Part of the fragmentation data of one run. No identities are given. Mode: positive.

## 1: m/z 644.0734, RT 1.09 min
vs, > 70 %: 644.073
m, 10–30 %: 226.979
w, ≤ 10 %: 165.008 234.975 236.928 274.902 287.074 292.952 301.249 304.923 318.898 362.967 369.162 559.060

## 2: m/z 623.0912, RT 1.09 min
vs, > 70 %: 540.057 623.093
s, 30–70 %: 478.037 558.070
m, 10–30 %: 331.989 394.008 414.022 416.017 456.031 476.040 541.062
w, ≤ 10 %: 247.957 351.995 479.031

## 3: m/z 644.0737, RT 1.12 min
vs, > 70 %: 644.074
s, 30–70 %: 122.937 242.946
m, 10–30 %: 190.931 226.972 236.925 258.925 274.899 394.915
w, ≤ 10 %: 174.958 288.949 362.963 378.937 428.853

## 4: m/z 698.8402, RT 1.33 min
vs, > 70 %: 122.941 258.931
s, 30–70 %: 190.935 242.958 274.905 622.108
m, 10–30 %: 124.940 135.991 206.911 226.982 271.984 276.901 342.900 394.919

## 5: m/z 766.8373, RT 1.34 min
vs, > 70 %: 258.933
s, 30–70 %: 122.939 206.912 274.908
m, 10–30 %: 135.993 151.968 190.936 226.982 242.957 271.985 394.927 410.899 478.892 622.104

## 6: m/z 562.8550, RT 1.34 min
vs, > 70 %: 122.938
s, 30–70 %: 151.969 190.932
m, 10–30 %: 106.965 124.940 173.075 180.926 196.899 207.039 258.934 271.099 358.113 388.089
w, ≤ 10 %: 274.906

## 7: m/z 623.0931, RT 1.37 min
vs, > 70 %: 540.087
s, 30–70 %: 478.061
m, 10–30 %: 332.002 352.014 394.030 414.043 416.038 456.056 476.064 541.096 558.105
w, ≤ 10 %: 289.983 333.998 477.070

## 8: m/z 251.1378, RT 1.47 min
vs, > 70 %: 110.089
s, 30–70 %: 188.123 216.124
m, 10–30 %: 97.046 122.081 140.087 143.083 160.115 161.104 170.111 198.963 233.145 234.130 234.991

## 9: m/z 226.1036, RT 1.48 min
vs, > 70 %: 134.094 180.106
s, 30–70 %: 119.078 147.081
m, 10–30 %: 107.080 110.090 122.088 123.077 136.109 137.116 148.077 164.113 211.145 212.957

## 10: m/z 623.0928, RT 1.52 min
vs, > 70 %: 540.099
s, 30–70 %: 478.072 558.114
m, 10–30 %: 332.011 394.038 414.049 416.046 456.068 476.075
w, ≤ 10 %: 287.997 289.995 352.021 458.065 541.106

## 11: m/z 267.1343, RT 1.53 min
vs, > 70 %: 110.089 176.112
s, 30–70 %: 221.143
m, 10–30 %: 148.113 177.117 222.143 249.142
w, ≤ 10 %: 111.090 129.124 130.069 156.100 190.091 204.109 239.154

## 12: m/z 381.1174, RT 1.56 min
vs, > 70 %: 203.088
m, 10–30 %: 132.090 156.098 345.186
w, ≤ 10 %: 110.089 129.125 142.073 152.094 155.107 158.118 185.098 203.147 297.167 299.177

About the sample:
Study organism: Colostethus panamansis
Acquired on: maXis
Run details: medium: R2A broth; setting: ventral skin; extract: ethyl acetate
Project: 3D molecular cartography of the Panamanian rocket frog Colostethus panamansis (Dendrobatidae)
